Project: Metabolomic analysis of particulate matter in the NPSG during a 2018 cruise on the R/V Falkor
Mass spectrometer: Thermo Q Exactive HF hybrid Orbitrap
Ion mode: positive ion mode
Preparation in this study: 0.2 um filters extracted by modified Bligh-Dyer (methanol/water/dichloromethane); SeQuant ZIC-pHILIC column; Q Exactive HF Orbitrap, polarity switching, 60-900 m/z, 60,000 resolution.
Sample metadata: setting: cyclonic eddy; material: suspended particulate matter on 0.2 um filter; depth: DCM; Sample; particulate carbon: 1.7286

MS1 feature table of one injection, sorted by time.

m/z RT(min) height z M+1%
220.118 9.88 1.5e5 - -
437.997 9.88 1.5e5 - -
120.066 9.88 1.5e5 - -
185.026 9.88 9.4e4 - -
439.995 9.88 6.4e4 - -
294.155 9.88 5.3e4 - -
152.047 9.88 4.8e4 - -
83.050 9.88 4.5e4 - -
226.021 9.90 2.2e5 - -
143.011 9.90 1.4e5 - -
130.047 9.90 1.2e5 - -
157.980 9.90 8.8e4 - -
279.002 9.90 6.2e4 - -
165.128 9.90 5.6e4 - -
391.284 9.90 4.9e4 - -
368.098 9.90 4.8e4 - -
154.005 9.90 4.6e4 - -
201.039 9.91 2.7e5 - -
284.988 9.91 1.2e5 - -
142.002 9.91 7.7e4 - -
251.128 9.91 5.7e4 - -
206.078 9.91 4.4e4 - -
143.067 9.93 9.4e4 - -
113.096 9.93 4.2e4 - -
125.045 9.94 2.4e5 - -
84.045 9.96 2.1e5 - -
396.970 9.96 1.3e5 - -
259.008 9.96 5.4e4 - -
172.133 9.96 4.3e4 - -
191.107 9.96 4.3e4 - -
113.108 9.97 3.2e5 - -
127.087 9.97 3.1e5 - -
98.072 9.97 3.0e5 - -
139.972 9.97 2.0e5 - -
180.999 9.97 2.0e5 - -
122.072 9.97 2.0e5 - -
100.087 9.97 2.0e5 - -
140.082 9.97 2.0e5 - -
125.071 9.97 2.0e5 - -
70.066 9.97 1.9e5 - -
146.092 9.97 1.6e5 - -
131.082 9.97 1.6e5 - -
125.108 9.97 1.6e5 - -
105.044 9.97 1.5e5 - -
84.056 9.97 1.2e5 - -
109.076 9.97 1.2e5 - -
238.988 9.97 8.8e4 - -
96.958 9.97 7.9e4 - -
112.051 9.97 5.5e4 - -
152.082 9.97 5.4e4 - -
137.060 9.99 6.4e4 - -
173.081 9.99 4.9e4 - -
542.940 9.99 4.5e4 - -
327.180 9.99 4.5e4 - -
240.123 9.99 4.2e4 - -
202.108 10.02 2.0e5 - -
228.123 10.02 1.1e5 - -
286.113 10.02 9.8e4 - -
175.112 10.02 5.5e4 - -
161.096 10.03 7.4e4 - -
184.038 10.03 6.1e4 - -
149.060 10.03 4.6e4 - -
224.037 10.05 5.2e4 - -
295.191 10.05 4.3e4 - -
121.065 10.06 8.0e4 - -
127.039 10.06 4.2e4 - -
377.133 10.08 2.1e5 - -
168.044 10.08 1.5e5 - -
365.093 10.08 8.8e4 - -
337.153 10.08 6.3e4 - -
102.046 10.08 4.6e4 - -
360.150 10.09 2.9e5 - -
204.123 10.09 2.7e5 - -
282.119 10.09 7.2e4 - -
85.029 10.09 5.3e4 - -
112.062 10.09 5.2e4 - -
222.149 10.09 5.1e4 - -
251.164 10.09 5.0e4 - -
377.146 10.11 9.3e4 - -
371.187 10.11 7.3e4 - -
87.056 10.11 5.3e4 - -
251.128 10.11 5.3e4 - -
144.004 10.11 4.8e4 - -
268.155 10.11 4.3e4 - -
172.116 10.12 6.0e4 - -
273.170 10.12 4.4e4 - -
94.546 10.14 3.7e5 - -
320.171 10.14 9.0e4 - -
153.102 10.14 5.2e4 - -
125.020 10.14 4.9e4 - -
243.159 10.14 4.8e4 - -
299.185 10.14 4.2e4 - -
202.180 10.15 2.4e5 - -
63.064 10.15 2.2e5 - -
436.254 10.15 7.0e4 - -
335.189 10.15 5.2e4 - -
216.123 10.17 2.0e5 - -
195.138 10.17 1.9e5 - -
306.155 10.17 8.1e4 - -
97.040 10.17 6.9e4 - -
133.061 10.17 6.3e4 - -
366.213 10.17 5.9e4 - -
128.954 10.17 5.2e4 - -
226.108 10.17 5.1e4 - -
84.056 10.17 4.7e4 - -
207.102 10.17 4.5e4 - -
154.123 10.19 6.8e4 - -
368.228 10.19 6.0e4 - -
113.071 10.19 5.0e4 - -
154.005 10.20 4.4e4 - -
85.065 10.22 6.2e4 - -
189.076 10.22 4.6e4 - -
318.155 10.22 4.6e4 - -
283.283 10.22 4.3e4 - -
102.092 10.23 1.4e5 - -
152.107 10.23 8.9e4 - -
304.212 10.23 5.0e4 - -
327.180 10.23 4.9e4 - -
84.081 10.23 4.7e4 - -
216.972 10.23 4.6e4 - -
98.069 10.25 6.5e4 - -
390.212 10.25 6.2e4 - -
254.999 10.25 4.8e4 - -
354.940 10.25 4.7e4 - -
390.249 10.25 4.6e4 - -
172.133 10.25 4.6e4 - -
86.061 10.26 1.5e5 - -
131.118 10.26 1.5e5 - -
151.123 10.26 1.1e5 - -
87.045 10.26 1.0e5 - -
210.160 10.26 9.4e4 - -
178.123 10.26 8.4e4 - -
368.098 10.26 7.9e4 - -
122.105 10.26 4.6e4 - -
214.108 10.26 4.3e4 - -
95.050 10.29 9.1e4 - -
96.045 10.29 6.6e4 - -
280.176 10.29 6.5e4 - -
199.133 10.29 6.1e4 - -
294.155 10.29 4.9e4 - -
376.197 10.29 4.4e4 - -
60.058 10.32 7.3e4 - -
285.030 10.34 8.3e4 - -
113.096 10.34 5.9e4 - -
222.149 10.34 4.7e4 - -
334.186 10.35 3.0e5 - -
123.117 10.35 1.7e5 - -
135.081 10.35 1.0e5 - -
364.197 10.35 8.1e4 - -
123.092 10.35 8.0e4 - -
245.139 10.35 6.3e4 - -
117.103 10.35 5.2e4 - -
239.139 10.37 2.0e5 - -
362.217 10.37 1.6e5 - -
322.186 10.37 1.6e5 - -
212.128 10.37 1.3e5 - -
154.086 10.37 1.1e5 - -
269.139 10.37 9.3e4 - -
232.155 10.37 8.9e4 - -
411.989 10.37 7.1e4 - -
299.149 10.37 6.4e4 - -
153.127 10.37 5.0e4 - -
139.087 10.37 4.7e4 - -
450.270 10.37 4.6e4 - -
306.191 10.38 1.6e5 - -
210.113 10.38 7.6e4 - -
315.180 10.38 6.2e4 - -
313.144 10.38 5.9e4 - -
83.050 10.38 5.4e4 - -
434.239 10.38 5.0e4 - -
278.212 10.38 4.4e4 - -
251.164 10.38 4.3e4 - -
244.118 10.38 4.2e4 - -
118.062 10.40 2.4e5 - -
392.228 10.40 1.4e5 - -
111.044 10.40 1.4e5 - -
167.071 10.40 6.4e4 - -
106.066 10.40 5.9e4 - -
360.202 10.40 5.6e4 - -
295.191 10.40 5.1e4 - -
247.167 10.40 4.9e4 - -
207.102 10.40 4.4e4 - -
194.118 10.41 2.0e5 - -
234.134 10.41 1.8e5 - -
105.070 10.41 1.3e5 - -
348.202 10.41 1.3e5 - -
106.050 10.41 1.2e5 - -
169.122 10.41 9.2e4 - -
88.040 10.41 7.2e4 - -
286.165 10.41 6.0e4 - -
300.180 10.41 5.8e4 - -
272.186 10.41 5.3e4 - -
95.546 10.41 5.0e4 - -
184.097 10.41 4.6e4 - -
221.117 10.41 4.5e4 - -
182.045 10.43 9.6e4 - -
81.071 10.43 9.3e4 - -
136.076 10.43 7.3e4 - -
145.061 10.43 7.1e4 - -
338.217 10.43 5.5e4 - -
438.998 10.43 5.4e4 - -
184.105 10.43 5.1e4 - -
289.164 10.43 4.9e4 - -
131.082 10.43 4.4e4 - -
87.056 10.43 4.3e4 - -
139.095 10.44 3.1e5 - -
130.086 10.44 2.1e5 - -
316.212 10.44 7.7e4 - -
229.107 10.44 6.9e4 - -
232.118 10.44 6.2e4 - -
76.040 10.46 1.9e5 - -
181.170 10.46 1.6e5 - -
106.087 10.46 1.3e5 - -
88.113 10.46 1.2e5 - -
158.154 10.46 9.3e4 - -
302.196 10.46 9.1e4 - -
118.123 10.46 7.4e4 - -
143.070 10.46 5.5e4 - -
149.117 10.46 5.4e4 - -
130.967 10.46 5.3e4 - -
271.190 10.46 4.2e4 - -
180.062 10.47 1.8e5 - -
258.134 10.47 9.5e4 - -
238.053 10.47 6.8e4 - -
149.060 10.47 4.2e4 - -
290.196 10.49 8.7e4 - -
266.160 10.49 6.9e4 - -
226.144 10.49 6.7e4 - -
297.170 10.49 6.1e4 - -
360.238 10.49 5.1e4 - -
167.143 10.49 4.7e4 - -
207.138 10.49 4.3e4 - -
327.180 10.49 4.2e4 - -
330.191 10.50 5.4e4 - -
60.058 10.55 5.6e4 - -
157.170 10.55 5.5e4 - -
439.995 10.55 5.1e4 - -
154.005 10.55 4.4e4 - -
169.046 10.56 5.1e4 - -
153.055 10.58 1.4e5 - -
137.060 10.58 6.6e4 - -
267.977 10.58 4.9e4 - -
183.078 10.58 4.9e4 - -
184.075 10.58 4.6e4 - -
116.107 10.59 1.6e5 - -
325.201 10.59 6.0e4 - -
275.149 10.59 4.3e4 - -
138.028 10.61 1.7e5 - -
408.223 10.61 7.8e4 - -
218.103 10.61 6.1e4 - -
84.056 10.61 4.7e4 - -
288.181 10.62 1.4e5 - -
246.134 10.62 6.1e4 - -
391.284 10.62 5.4e4 - -
184.105 10.62 4.3e4 - -
272.970 10.64 2.0e5 - -
95.049 10.64 7.9e4 - -
160.097 10.64 6.7e4 - -
179.997 10.64 5.0e4 - -
352.233 10.65 5.4e4 - -
290.269 10.65 4.5e4 - -
184.097 10.65 4.4e4 - -
175.072 10.67 9.1e4 - -
348.071 10.68 7.2e4 - -
272.186 10.70 4.9e4 - -
278.212 10.70 4.3e4 - -
177.091 10.71 5.7e4 - -
152.082 10.71 4.5e4 - -
94.546 10.73 3.4e5 - -
223.987 10.73 9.6e4 - -
159.077 10.73 9.0e4 - -
225.207 10.73 8.4e4 - -
131.082 10.73 5.5e4 - -
253.965 10.73 5.5e4 - -
198.149 10.74 6.1e4 - -
416.051 10.74 5.9e4 - -
130.967 10.74 5.8e4 - -
438.998 10.74 5.1e4 - -
176.103 10.76 9.7e4 - -
95.049 10.76 7.1e4 - -
354.940 10.76 7.0e4 - -
396.037 10.76 4.8e4 - -
203.092 10.76 4.6e4 - -
408.259 10.76 4.5e4 - -
167.071 10.77 6.5e4 - -
259.008 10.79 5.4e4 - -
95.546 10.79 4.6e4 - -
165.128 10.83 5.9e4 - -
184.057 10.83 4.7e4 - -
108.081 10.85 7.0e4 - -
83.050 10.85 5.2e4 - -
206.078 10.85 4.5e4 - -
292.063 10.86 5.1e4 - -
153.074 10.88 9.7e4 - -
85.065 10.88 6.9e4 - -
171.102 10.89 2.4e5 - -
165.091 10.89 1.8e5 - -
171.065 10.89 1.4e5 - -
180.102 10.89 9.8e4 - -
143.055 10.89 6.8e4 - -
396.037 10.89 4.9e4 - -
241.004 10.89 4.7e4 - -
224.037 10.89 4.4e4 - -
278.160 10.91 2.3e5 - -
158.015 10.91 1.6e5 - -
252.083 10.91 1.6e5 - -
124.084 10.91 1.5e5 - -
169.134 10.91 1.1e5 - -
156.102 10.91 9.6e4 - -
352.233 10.91 7.4e4 - -
273.133 10.91 6.4e4 - -
337.205 10.91 4.6e4 - -
414.981 10.91 4.6e4 - -
211.056 10.92 1.1e5 - -
285.170 10.92 9.4e4 - -
128.071 10.92 6.8e4 - -
207.102 10.92 4.5e4 - -
278.212 10.92 4.5e4 - -
299.185 10.92 4.2e4 - -
102.055 10.94 1.3e5 - -
324.202 10.94 1.2e5 - -
167.013 10.94 1.1e5 - -
374.217 10.94 7.0e4 - -
113.096 10.94 6.2e4 - -
183.138 10.95 6.7e4 - -
418.244 10.95 6.4e4 - -
390.249 10.95 5.1e4 - -
285.133 10.95 5.0e4 - -
160.013 10.95 4.9e4 - -
225.123 10.95 4.7e4 - -
121.101 10.97 3.4e5 - -
88.076 10.97 3.0e5 - -
181.122 10.97 2.0e5 - -
149.096 10.97 9.8e4 - -
169.050 10.97 9.2e4 - -
98.995 10.97 7.4e4 - -
350.181 10.97 6.7e4 - -
149.117 10.97 4.8e4 - -
127.112 10.97 4.7e4 - -
153.091 10.99 2.9e5 - -
124.038 10.99 2.1e5 - -
125.060 10.99 2.1e5 - -
83.015 10.99 1.9e5 - -
127.076 10.99 1.8e5 - -
157.086 10.99 1.4e5 - -
146.081 10.99 1.4e5 - -
269.035 10.99 1.3e5 - -
95.050 10.99 1.0e5 - -
174.113 10.99 9.1e4 - -
98.061 10.99 7.3e4 - -
334.223 10.99 6.8e4 - -
294.191 10.99 6.6e4 - -
280.176 10.99 6.5e4 - -
338.217 10.99 6.2e4 - -
225.149 10.99 6.2e4 - -
360.202 10.99 5.8e4 - -
112.051 10.99 5.3e4 - -
290.269 10.99 5.2e4 - -
304.212 10.99 5.1e4 - -
240.123 10.99 4.5e4 - -
109.102 11.00 3.6e5 - -
290.160 11.00 2.5e5 - -
318.191 11.00 2.3e5 - -
418.160 11.00 2.2e5 - -
155.070 11.00 1.7e5 - -
215.128 11.00 1.6e5 - -
119.086 11.00 1.4e5 - -
244.155 11.00 1.2e5 - -
201.112 11.00 1.1e5 - -
350.217 11.00 1.1e5 - -
195.102 11.00 1.1e5 - -
283.154 11.00 9.9e4 - -
131.070 11.00 9.0e4 - -
211.097 11.00 8.5e4 - -
406.244 11.00 7.5e4 - -
292.139 11.00 7.1e4 - -
251.128 11.00 6.8e4 - -
244.191 11.00 5.5e4 - -
294.155 11.00 5.5e4 - -
346.186 11.00 4.5e4 - -
372.190 11.02 2.2e5 - -
155.107 11.02 2.2e5 - -
185.081 11.02 1.4e5 - -
271.154 11.02 1.0e5 - -
253.180 11.02 5.7e4 - -
286.165 11.02 5.3e4 - -
119.069 11.02 5.0e4 - -
422.239 11.02 4.7e4 - -
184.097 11.02 4.6e4 - -
125.082 11.03 1.4e5 - -
251.164 11.03 5.7e4 - -
330.191 11.03 5.0e4 - -
354.939 11.03 4.7e4 - -
221.117 11.03 4.6e4 - -
380.228 11.05 1.8e5 - -
93.070 11.05 1.3e5 - -
215.092 11.05 8.3e4 - -
227.212 11.05 5.3e4 - -
264.181 11.05 4.3e4 - -
140.107 11.05 4.3e4 - -
